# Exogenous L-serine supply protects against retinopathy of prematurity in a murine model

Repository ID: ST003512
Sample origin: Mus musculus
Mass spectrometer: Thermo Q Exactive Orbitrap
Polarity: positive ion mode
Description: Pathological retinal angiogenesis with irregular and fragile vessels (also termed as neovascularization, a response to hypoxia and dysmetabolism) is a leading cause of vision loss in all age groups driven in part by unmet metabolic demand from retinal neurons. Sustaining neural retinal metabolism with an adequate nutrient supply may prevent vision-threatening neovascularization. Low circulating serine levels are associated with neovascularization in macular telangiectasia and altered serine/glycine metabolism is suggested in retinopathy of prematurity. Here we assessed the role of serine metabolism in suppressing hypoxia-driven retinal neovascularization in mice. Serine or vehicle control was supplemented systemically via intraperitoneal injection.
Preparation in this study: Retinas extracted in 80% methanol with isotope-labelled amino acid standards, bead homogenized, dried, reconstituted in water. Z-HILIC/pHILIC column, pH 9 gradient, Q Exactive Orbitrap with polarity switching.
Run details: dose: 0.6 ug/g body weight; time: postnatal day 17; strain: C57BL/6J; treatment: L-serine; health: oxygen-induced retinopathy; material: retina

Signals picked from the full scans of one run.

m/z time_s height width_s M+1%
324.8290 1324 1.5e5 22 -
494.7668 1324 1.5e5 14 -
366.8206 1324 1.5e5 22 -
330.8755 1324 1.2e5 11 -
296.9171 1324 9.9e4 9 -
390.8006 1324 9.5e4 18 -
510.7407 1324 8.5e4 22 -
534.7597 1324 7.6e4 12 -
346.8494 1324 7.6e4 15 -
450.8029 1324 7.4e4 19 -
430.7930 1324 6.3e4 16 -
229.0494 1324 5.3e4 19 -
518.8113 1324 5.1e4 12 -
558.8296 1324 4.3e4 15 -
268.9012 1324 4.3e4 12 -
542.8557 1324 3.5e4 11 -
496.7645 1324 3.3e4 14 -
359.2390 1324 3.1e4 22 -
540.7931 1324 3.0e4 11 -
283.8419 1324 2.7e4 23 -
78.3583 1324 2.7e4 24 -
350.8468 1326 3.1e5 16 -
224.9116 1326 2.9e5 14 -
478.7929 1326 1.8e5 12 -
208.9378 1326 1.5e5 11 -
318.8990 1326 1.4e5 9 -
462.8187 1326 1.3e5 9 -
292.8812 1326 1.3e5 12 -
434.8290 1326 1.3e5 12 -
418.8549 1326 1.2e5 11 -
380.8732 1326 1.1e5 9 -
103.9555 1326 9.3e4 24 -
518.7855 1326 8.0e4 11 -
456.8109 1326 7.6e4 11 -
496.8295 1326 6.8e4 12 -
472.7849 1326 6.2e4 15 -
396.8731 1326 5.3e4 11 -
440.8374 1326 5.2e4 9 -
402.8811 1326 4.9e4 9 -
314.9017 1326 4.5e4 12 -
584.7574 1326 4.4e4 14 -
228.9088 1326 4.3e4 14 -
616.7053 1326 4.1e4 16 -
446.8450 1326 4.1e4 9 -
574.8037 1326 4.0e4 18 -
580.8115 1326 3.9e4 10 -
534.7850 1326 3.6e4 15 -
568.7834 1326 3.3e4 9 -
624.7490 1326 3.0e4 7 -
480.7910 1326 2.7e4 10 -
84.6863 1326 2.6e4 22 -
564.8378 1327 2.8e4 7 -
80.9542 1329 2.3e5 30 -
144.8956 1329 2.2e5 13 -
128.9268 1329 1.9e5 12 -
202.8912 1329 1.6e5 24 -
312.8909 1329 1.4e5 14 -
328.8649 1329 1.2e5 18 -
600.7313 1329 5.3e4 14 -
502.8371 1329 4.4e4 11 -
480.8551 1329 4.3e4 9 -
502.8111 1329 4.1e4 11 -
550.7334 1329 3.9e4 18 -
596.7861 1329 3.5e4 16 -
452.8136 1329 3.0e4 9 -
412.8470 1330 6.5e4 16 -
512.8034 1330 5.9e4 15 -
267.8680 1330 5.9e4 16 -
291.8865 1330 4.7e4 11 -
428.8209 1330 4.5e4 22 -
352.8448 1330 4.0e4 16 -
368.8189 1330 3.1e4 22 -
556.7670 1330 2.7e4 14 -
226.9097 1330 2.6e4 12 -
338.8048 1332 2.5e5 28 -
444.7690 1332 1.1e5 23 -
382.7945 1332 7.2e4 16 -
344.8388 1332 6.6e4 26 -
260.8567 1332 5.5e4 28 -
466.7770 1332 4.3e4 24 -
488.7588 1332 3.9e4 23 -
512.7389 1332 2.7e4 19 -
404.7765 1333 1.7e5 26 -
340.8029 1333 7.3e4 28 -
144.8942 1333 6.8e4 7 -
263.0817 1333 6.5e4 287 -
164.8971 1333 5.9e4 30 -
526.7144 1333 3.9e4 30 -
160.9385 1335 9.9e4 24 -
128.9271 1335 5.3e4 6 -
78.9691 1335 3.1e4 24 -
94.9470 1335 2.9e4 14 -
300.8105 1336 1.0e5 16 -
160.8642 1336 9.6e4 8 -
176.9183 1336 2.8e4 14 -
354.7786 1337 6.9e4 14 -
420.7504 1337 4.9e4 16 -
398.7685 1337 2.5e4 11 -
232.8408 1338 5.0e4 19 -
314.7862 1338 4.4e4 28 -
176.9167 1338 3.2e4 17 -
191.0758 1340 6.2e4 11 -
247.0422 1340 3.9e4 21 -
263.0160 1342 3.2e4 19 -
102.0916 1344 4.0e4 86 -
223.0236 1344 3.5e4 19 -
185.0680 1345 3.2e4 20 -
207.0498 1346 7.0e4 19 -
169.0942 1346 6.0e4 20 -
129.1020 1346 4.0e4 21 -
84.9117 1348 1.6e5 29 -
155.1265 1348 1.3e5 18 -
90.0950 1348 8.2e4 19 -
137.1031 1348 6.7e4 19 -
86.9090 1348 5.4e4 34 -
191.1018 1348 4.6e4 23 -
213.0740 1356 2.0e5 26 7
175.0769 1356 1.0e5 5 -
103.9554 1356 6.9e4 9 -
158.0920 1357 1.8e5 22 7
116.0706 1357 1.3e5 29 4
197.1001 1359 4.9e4 20 -
130.0972 1360 1.9e5 24 -
176.1156 1360 1.6e5 22 -
219.1080 1360 4.4e4 16 -
223.0822 1361 5.7e4 27 -
184.1296 1361 4.7e4 22 -
167.1032 1361 3.9e4 26 -
184.1233 1363 1.7e5 20 -
175.1600 1363 9.6e4 15 7
138.1050 1363 5.0e4 23 -
122.0843 1363 2.5e4 23 -
105.9535 1367 3.3e4 7 -
103.9554 1372 7.4e4 22 -
189.1339 1374 1.6e5 21 6
103.9554 1389 7.9e4 20 -
128.0704 1390 5.8e4 62 -
99.0920 1390 2.8e4 59 -
70.0657 1393 7.3e4 65 -
127.0977 1401 7.0e4 60 -
105.9536 1406 3.8e4 33 -
298.1864 1406 2.9e4 54 -
117.1023 1407 2.6e4 32 -
103.9554 1408 7.1e4 28 -
162.1313 1408 4.8e4 23 -
284.1361 1408 4.3e4 25 -
98.0967 1408 3.7e4 41 -
247.1775 1408 2.6e4 23 -
123.5942 1410 1.1e5 23 -
229.1539 1410 3.1e4 23 17
260.1960 1422 4.5e4 39 14
105.9536 1429 3.2e4 23 -
162.1119 1437 1.0e5 6 -
146.0920 1437 7.3e4 6 -
103.9554 1437 7.0e4 18 -
130.0496 1437 2.7e4 6 -
105.9536 1440 3.0e4 10 -
105.9536 1448 3.6e4 11 -
144.1017 1461 8.1e4 32 10
103.9554 1461 7.7e4 10 -
105.9536 1464 3.5e4 54 -
103.9554 1475 6.7e4 23 -
103.9555 1506 7.6e4 24 -
103.9554 1525 7.3e4 26 -
103.9555 1552 7.2e4 17 -
218.8949 1555 2.7e4 286 -
103.9555 1569 7.5e4 30 -
103.9555 1606 6.2e4 11 -
103.9555 1619 6.9e4 5 -
103.9555 1627 6.1e4 11 -
105.9536 1630 3.0e4 28 -
105.9536 1656 3.0e4 123 -
103.9555 1664 6.2e4 33 -
103.9555 1670 6.2e4 14 -
103.9555 1683 6.0e4 10 -
103.9555 1692 5.9e4 5 -
103.9554 1705 5.4e4 6 -
103.9555 1718 6.0e4 16 -
103.9555 1750 5.7e4 28 -
103.9554 1760 5.3e4 12 -
103.9554 1770 5.2e4 7 -
103.9555 1776 5.3e4 8 -
